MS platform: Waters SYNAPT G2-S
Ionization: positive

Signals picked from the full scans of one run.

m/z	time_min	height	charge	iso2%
968.729	13.20	2.6e2	-	-
885.612	13.20	2.4e2	-	-
138.055	13.20	2.2e2	-	-
579.530	13.20	5.1e2	-	-
385.293	13.20	5.1e2	-	-
584.474	13.20	4.8e2	-	-
973.690	13.20	3.0e2	-	-
619.620	13.20	2.8e2	-	-
629.473	13.20	2.4e2	-	-
794.688	13.21	3.4e2	-	-
162.064	13.21	2.5e2	-	-
167.034	13.21	2.5e2	-	-
645.472	13.21	2.3e2	-	-
885.725	13.21	3.5e2	-	-
828.640	13.21	3.1e2	-	-
843.592	13.21	2.9e2	-	-
931.740	13.21	2.8e2	-	-
631.497	13.21	2.3e2	-	-
613.352	13.21	2.2e2	-	-
151.097	13.22	4.8e2	-	-
926.689	13.22	4.5e2	-	-
944.712	13.22	4.2e2	-	-
929.694	13.22	3.1e2	-	-
798.636	13.22	3.0e2	-	-
844.598	13.22	2.8e2	-	-
947.792	13.22	2.7e2	-	-
991.711	13.22	2.6e2	-	-
790.572	13.22	5.4e2	-	-
429.318	13.22	4.4e2	-	-
951.702	13.22	4.3e2	-	-
959.707	13.22	3.6e2	-	-
957.740	13.22	3.3e2	-	-
955.762	13.22	2.9e2	-	-
781.674	13.22	2.7e2	-	-
939.691	13.22	2.7e2	-	-
762.601	13.22	2.6e2	-	-
689.528	13.22	2.3e2	-	-
612.353	13.22	5.3e2	-	-
811.603	13.22	3.4e2	-	-
955.709	13.22	3.2e2	-	-
